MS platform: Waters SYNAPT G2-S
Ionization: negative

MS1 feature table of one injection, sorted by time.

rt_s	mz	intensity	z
284	293.134	5.1e2	-
289	490.069	2.1e3	-
289	383.127	1.6e3	-
289	513.144	1.4e3	-
289	367.132	1.3e3	-
289	485.065	1.2e3	-
289	497.089	8.4e2	-
293	403.107	2.5e3	-
293	229.143	2.4e3	-
293	255.122	1.9e3	-
293	293.100	1.8e3	-
293	257.174	1.6e3	-
293	475.105	1.4e3	-
293	387.196	1.4e3	-
296	267.157	3.1e3	-
296	291.120	2.1e3	-
296	471.217	2.0e3	-
296	359.166	7.0e2	-
296	325.034	6.3e2	-
296	289.882	4.6e2	-
296	251.128	4.4e2	-
296	471.142	4.4e2	-
296	251.090	3.1e2	-
301	453.168	1.8e3	-
301	321.178	1.2e3	-
301	130.966	1.2e3	-
301	211.132	1.0e3	-
301	239.127	9.6e2	-
301	495.176	6.0e2	-
301	151.923	5.9e2	-
301	146.960	5.9e2	-
301	243.877	4.6e2	-
304	493.160	2.7e3	1
304	501.187	2.4e3	-
304	219.063	2.3e3	-
304	401.175	2.2e3	-
304	225.112	1.9e3	-
304	253.103	1.9e3	-
304	447.179	1.9e3	-
304	263.003	1.7e3	-
304	274.108	1.5e3	-
304	149.061	1.5e3	-
304	221.114	3.8e2	-
309	414.139	2.8e3	-
309	333.088	2.2e3	-
309	245.046	2.1e3	-
309	181.123	1.5e3	-
309	339.014	9.1e2	-
309	101.941	8.4e2	-
309	401.075	4.3e2	-
313	425.139	2.8e3	-
313	341.029	2.8e3	-
313	396.106	2.6e3	-
313	475.192	1.6e3	-
313	295.114	1.5e3	-
313	612.247	1.1e3	-
313	447.119	1.1e3	-
317	429.169	3.2e3	-
317	497.115	4.3e2	-
317	511.169	4.0e2	-
317	371.154	2.7e2	-
321	145.930	2.2e3	-
321	472.151	1.8e3	-
321	497.152	1.8e3	-
321	318.134	1.7e3	-
321	347.203	1.7e3	-
321	485.157	1.2e3	-
321	427.117	1.0e3	-
321	316.944	6.0e2	-
324	385.163	1.7e3	-
324	381.113	1.7e3	-
324	235.924	1.4e3	-
324	239.901	1.3e3	-
324	248.958	1.3e3	-
324	205.085	1.1e3	-
324	180.972	9.1e2	-
324	273.042	7.3e2	-
324	242.942	7.1e2	-
329	137.097	2.9e3	-
329	477.166	2.6e3	-
329	423.068	2.4e3	-
329	241.106	2.3e3	-
329	283.047	2.2e3	-
329	451.152	2.1e3	-
329	237.052	1.7e3	-
329	274.172	1.5e3	-
329	320.150	1.5e3	-
329	344.016	1.3e3	-
329	357.050	1.2e3	-
329	349.197	9.9e2	-
329	388.135	5.8e2	-
333	443.163	1.2e3	-
333	253.104	1.1e3	-
333	134.061	5.2e2	-
337	383.129	2.6e3	-
337	261.074	2.5e3	-
337	103.003	6.7e2	-
337	363.189	5.2e2	-
341	399.158	2.8e3	-
341	225.111	2.5e3	-
